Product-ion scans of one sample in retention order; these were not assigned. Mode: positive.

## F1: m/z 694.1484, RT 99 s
289.1736[159]
369.9753[26]
639.5278[58]
694.1401[1000]

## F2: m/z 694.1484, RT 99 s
445.0114[166]
517.0194[35]
590.0613[105]
694.1434[1000]

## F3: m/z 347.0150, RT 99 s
303.0219[37]
347.0101[1000]

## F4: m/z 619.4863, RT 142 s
101.0618[1000]

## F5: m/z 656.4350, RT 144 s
225.1475[655]
226.1536[564]
397.2919[208]
476.8871[339]
492.9059[606]
553.2280[280]
577.1286[1000]

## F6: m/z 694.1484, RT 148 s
121.0617[124]
131.0703[147]
425.0081[72]
694.1432[1000]

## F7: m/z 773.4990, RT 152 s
95.0470[53]
398.2430[1000]
399.2418[112]
592.8636[23]

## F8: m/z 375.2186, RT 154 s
134.0180[64]
216.9476[126]
317.1057[130]
375.2130[1000]

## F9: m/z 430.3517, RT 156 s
101.0592[27]
135.0806[23]
149.0945[23]
153.0915[31]
181.1200[30]
189.1571[54]
193.1207[26]
203.1745[34]
217.1895[107]
227.1436[30]
245.1535[69]
245.2192[61]
247.1668[21]
248.1763[36]
251.1771[27]
259.1666[37]
262.1868[27]
263.1912[22]
315.2957[22]
323.2648[52]
340.2704[35]
341.2771[88]
342.2809[26]
358.2808[155]
359.2873[1000]
360.2902[124]
377.2989[136]
378.3029[33]

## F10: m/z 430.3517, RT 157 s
123.1120[24]
209.1544[21]
217.1873[61]
323.2692[20]
341.2777[59]
358.2815[384]
359.2878[1000]
360.2904[104]
377.2991[890]
378.3031[173]
395.3088[27]

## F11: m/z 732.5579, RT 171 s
98.9181[70]
99.0803[68]
101.0956[179]
115.0735[83]
117.0914[1000]
117.1428[30]
133.0837[51]
175.1326[278]
233.1719[410]
234.1758[75]
252.1580[76]
256.1574[106]
291.2142[137]
291.2738[43]
307.2574[128]
319.1967[73]
669.3878[127]
715.5198[60]

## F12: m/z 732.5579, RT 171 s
69.0317[439]
115.0738[263]
117.0911[1000]
133.0856[628]
175.1321[537]
181.0828[314]
233.1771[415]
261.1624[329]
291.2171[273]
307.2611[202]
425.3040[273]
605.4156[139]
615.4352[64]
679.4248[179]
714.8719[211]
715.3773[176]
715.5192[503]
716.0570[94]
716.5253[245]

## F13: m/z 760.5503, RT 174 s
87.0437[794]
117.0920[18]
203.1258[52]
277.1569[26]
326.9368[37]
537.3513[25]
662.8566[44]
707.3087[68]
743.4456[20]
743.5223[98]
744.5151[41]
760.5414[1000]

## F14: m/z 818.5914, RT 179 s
87.0437[939]
88.0471[43]
117.0876[19]
145.0868[24]
309.2280[107]
736.2183[48]
801.5010[23]
801.5521[107]
802.5542[37]
818.5812[1000]

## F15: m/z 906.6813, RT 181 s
101.0935[59]
102.1005[163]
115.0752[187]
117.0903[1000]
173.1127[151]
175.1321[378]
215.0507[36]
233.1765[149]
291.2144[140]
293.2341[57]
466.3483[37]
484.3531[47]
599.4355[69]
754.4094[35]
779.2817[35]
826.5617[111]
867.4994[26]
906.6785[908]

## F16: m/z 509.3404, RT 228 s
85.0623[13]
104.1071[63]
164.0110[18]
184.0730[29]
195.0029[10]
344.9890[11]
448.2815[103]
466.2917[477]
467.2987[31]
491.3219[30]
492.3473[32]
493.4082[10]
509.3343[1000]

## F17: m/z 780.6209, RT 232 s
91.0537[45]
109.1000[34]
161.1284[47]
163.1489[51]
227.1767[23]
253.1903[46]
293.2264[46]
311.1728[26]
327.2276[21]
361.3658[27]
381.3133[94]
391.1401[32]
638.3468[27]
709.5531[275]
710.5630[33]
727.5673[1000]
728.5684[253]
745.5722[50]
780.6129[243]

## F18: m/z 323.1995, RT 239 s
69.0699[136]
91.0538[51]
101.0601[190]
169.0305[71]
323.1956[1000]

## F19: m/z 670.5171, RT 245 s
131.0666[97]
237.1642[36]
257.2429[49]
283.2640[996]
284.2675[68]
327.2882[44]
339.8306[36]
343.2184[113]
405.1531[161]
529.0778[46]
653.4855[277]
654.4894[70]
670.5098[1000]

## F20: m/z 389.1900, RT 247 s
91.0539[1000]
92.0589[530]
136.1111[21]
296.3317[208]
297.3341[686]

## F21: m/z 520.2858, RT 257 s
89.0577[44]
459.2142[9]
477.2397[113]
478.2425[38]
503.3195[18]
503.3798[21]
520.2800[1000]

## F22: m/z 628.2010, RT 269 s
73.0465[176]
147.0670[30]
149.0428[28]
207.0329[64]
223.0638[375]
224.0662[35]
266.9992[148]
281.0507[215]
282.0522[21]
297.0826[41]
341.0185[216]
355.0710[1000]
356.0725[101]
371.1013[271]
372.1016[33]
429.0909[126]
445.1196[33]

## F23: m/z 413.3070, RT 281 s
91.0567[57]
109.0996[63]
162.1023[32]
413.3020[1000]

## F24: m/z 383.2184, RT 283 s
104.9922[318]
109.1026[75]
269.1543[25]
301.2113[1000]

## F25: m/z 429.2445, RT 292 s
98.1040[146]
155.0540[125]
429.2396[1000]

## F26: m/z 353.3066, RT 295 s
81.0671[28]
88.0736[73]
90.0706[43]
103.0770[44]
336.2860[121]
353.3019[1000]

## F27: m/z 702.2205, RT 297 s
73.0467[156]
147.0653[103]
149.0437[65]
207.0316[87]
223.0634[263]
224.0616[35]
266.9987[139]
281.0506[288]
282.0548[35]
297.0810[179]
297.1639[26]
341.0173[423]
342.0163[63]
355.0698[1000]
356.0688[130]
371.1008[406]
372.1017[42]
415.0371[36]
429.0889[535]
430.0892[94]
445.1203[117]
446.1226[39]

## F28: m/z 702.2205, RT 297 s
73.0464[45]
207.0301[40]
223.0627[243]
224.0674[25]
281.0486[141]
295.1029[27]
297.0814[329]
298.0830[25]
341.0196[67]
355.0698[428]
356.0706[22]
371.1015[1000]
372.1018[162]
429.0889[508]
430.0890[89]
445.1198[435]
446.1209[89]
503.1077[27]
519.1390[35]
667.1788[23]
702.2152[54]

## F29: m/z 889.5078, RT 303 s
385.2819[37]
407.2556[48]
505.2328[317]
519.2168[28]
871.4794[55]
872.0710[31]
889.4987[1000]

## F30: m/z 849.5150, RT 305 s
79.0522[63]
81.0690[44]
95.0844[125]
117.0697[108]
119.0844[34]
131.0865[54]
149.1326[49]
184.0722[324]
185.0777[58]
197.1307[55]
201.1236[57]
228.1788[35]
235.1455[66]
243.1723[81]
289.1777[51]
293.2247[90]
337.2422[37]
368.2654[49]
383.2554[67]
385.2731[1000]
386.2759[55]
419.3250[78]
603.4467[70]
790.4446[40]
791.4774[42]
831.4965[58]
832.5179[38]
849.5030[82]

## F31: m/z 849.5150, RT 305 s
121.1008[89]
133.0985[63]
143.0849[50]
155.0112[23]
184.0719[69]
311.2341[34]
385.2745[1000]
385.9438[20]
386.2765[82]
522.2673[28]
577.0872[35]
622.3212[33]
753.4036[28]
831.4912[102]

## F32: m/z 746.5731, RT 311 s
89.0604[126]
97.0999[101]
133.0825[138]
226.1413[160]
271.3154[153]
398.7755[69]
547.3267[47]
713.4826[48]
729.5244[36]
730.5372[61]
730.5844[53]
746.5620[1000]

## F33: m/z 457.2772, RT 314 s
457.1934[92]
457.2707[1000]
457.3111[187]
457.3403[202]

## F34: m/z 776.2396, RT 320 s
73.0463[173]
147.0656[96]
149.0444[70]
184.0727[82]
185.0771[28]
207.0321[61]
221.0563[21]
221.0846[85]
223.0632[321]
266.9976[132]
281.0507[373]
282.0547[37]
295.1047[20]
297.0828[53]
341.0183[222]
342.0144[36]
355.0701[1000]
356.0699[169]
371.1015[663]
372.1037[67]
415.0374[63]
429.0882[406]
430.0860[21]
445.1179[197]
446.1164[59]
503.1068[97]

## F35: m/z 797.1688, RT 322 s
86.0972[66]
184.0708[132]
778.5411[86]
779.5393[24]
797.1612[1000]

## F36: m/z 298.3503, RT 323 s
81.0681[184]
95.0872[71]
181.0334[48]
298.3472[1000]

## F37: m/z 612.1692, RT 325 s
73.0458[65]
89.0584[40]
91.0507[23]
207.0327[116]
223.0641[456]
224.0651[53]
266.9962[28]
281.0498[1000]
282.0479[91]
297.0814[184]
298.0831[31]
341.0123[25]
355.0692[694]
356.0695[143]
371.0967[21]
400.9829[57]
489.0551[27]

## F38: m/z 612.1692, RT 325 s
73.0454[32]
93.0704[32]
207.0319[76]
223.0631[208]
224.0643[37]
266.9977[25]
281.0506[899]
282.0533[69]
297.0820[1000]
298.0811[85]
299.0566[31]
355.0700[861]
356.0721[98]
371.1018[126]
374.0809[34]
431.0648[27]
489.0527[60]
505.0813[45]
595.1370[20]

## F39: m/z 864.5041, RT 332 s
86.0942[29]
681.4258[23]
693.3799[10]
805.4205[138]
806.4205[33]
864.4941[1000]

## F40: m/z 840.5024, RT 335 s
162.9535[25]
225.0602[18]
657.4248[29]
781.4207[175]
781.5208[13]
781.8024[9]
782.0751[9]
840.4946[1000]

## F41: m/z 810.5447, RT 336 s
114.0634[37]
184.0729[1000]
315.2721[23]
486.0229[33]
498.2782[82]
504.2240[37]
564.4705[51]
623.4926[24]
625.5156[458]
626.0640[29]
626.5213[67]
751.4390[34]
752.5256[40]
792.5775[35]
810.5462[165]

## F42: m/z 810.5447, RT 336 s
86.0972[44]
184.0753[430]
184.9585[15]
293.2246[18]
313.2672[89]
403.1711[63]
624.5187[84]
625.5176[689]
626.5204[153]
627.5507[39]
696.5023[44]
810.5405[1000]

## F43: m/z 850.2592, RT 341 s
73.0468[57]
91.0530[32]
117.1166[21]
147.0679[33]
149.0449[25]
184.0729[71]
207.0321[22]
221.0837[81]
223.0619[133]
265.0221[21]
266.9984[88]
281.0503[303]
297.0829[113]
341.0197[204]
342.0137[24]
355.0696[1000]
356.0719[136]
371.1015[521]
372.1012[68]
415.0359[54]
429.0890[395]
430.0890[48]
445.1209[178]
503.1068[47]
504.1088[21]
667.4672[79]
791.4617[158]
850.2573[21]

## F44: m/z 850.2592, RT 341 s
149.0439[104]
184.0744[29]
221.0815[33]
223.0626[157]
281.0531[154]
295.1073[35]
297.0828[133]
341.0178[69]
355.0696[1000]
356.0727[82]
371.1006[984]
372.1026[103]
415.0409[46]
429.0886[316]
430.0855[37]
445.1190[653]
446.1195[81]
503.1068[208]
504.0998[26]
519.1351[100]
520.1329[32]
577.1278[94]
578.1203[26]
667.4667[74]
791.4618[48]
815.2083[107]
816.2061[27]
850.2488[305]

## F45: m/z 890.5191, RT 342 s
86.0961[10]
162.9541[16]
477.2120[6]
613.5148[9]
707.4384[18]
831.4328[115]
832.4263[19]
890.5103[1000]

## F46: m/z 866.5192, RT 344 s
86.0981[33]
162.9551[6]
184.0702[6]
429.6725[6]
683.4406[11]
807.4360[112]
808.4417[19]
866.5084[1000]

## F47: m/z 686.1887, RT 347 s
73.0476[75]
86.0974[22]
207.0327[104]
223.0625[332]
224.0641[45]
225.0382[23]
266.9993[60]
281.0519[405]
282.0519[101]
297.0198[21]
297.0830[194]
298.0883[23]
341.0190[70]
355.0697[1000]
356.0717[199]
371.1053[127]
429.0889[226]

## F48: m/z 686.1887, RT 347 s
73.0454[35]
207.0372[24]
223.0627[109]
266.9982[51]
267.9985[23]
281.0495[248]
282.0500[49]
297.0825[233]
298.0863[67]
355.0699[583]
356.0702[71]
371.1018[1000]
372.1040[150]
429.0909[108]
430.0554[41]
445.1166[34]
447.0872[22]
686.1810[142]

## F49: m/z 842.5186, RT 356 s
86.0943[16]
298.9305[21]
431.0803[6]
517.4189[19]
646.4869[7]
657.5612[41]
659.4409[15]
783.4337[81]
784.4410[52]
784.4783[14]
805.5609[18]
842.5095[1000]

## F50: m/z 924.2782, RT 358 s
73.0470[53]
147.0645[83]
148.0660[61]
149.0464[41]
207.0274[45]
221.0839[55]
222.0806[26]
223.0617[205]
266.9985[70]
281.0507[461]
282.0498[60]
295.1048[76]
297.0836[67]
298.0800[23]
341.0167[203]
342.0186[37]
355.0695[998]
356.0691[143]
371.1007[1000]
415.0370[61]
429.0881[763]
430.0840[83]
445.1220[285]
446.1237[95]
489.0504[49]
503.1068[98]
504.1092[46]
842.5693[69]

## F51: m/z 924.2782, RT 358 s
89.0584[51]
207.0309[40]
221.0822[60]
223.0652[67]
281.0481[122]
297.0793[57]
298.0820[20]
341.0196[50]
355.0689[703]
356.0679[75]
371.0996[1000]
372.1031[175]
415.0361[20]
428.7928[44]
429.0889[592]
430.0895[117]
445.1217[574]
446.1171[22]
503.1052[183]
504.1096[40]
519.1400[92]
577.1238[64]
651.1450[74]
667.9024[30]
889.2341[140]
890.2313[108]
924.2673[449]

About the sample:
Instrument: 6560 Q-TOF LC/MS
Study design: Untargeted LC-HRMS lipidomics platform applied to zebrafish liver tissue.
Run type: pooled QC
Data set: Lipidomics of zebrafish liver tissues
Tags: lipidomics
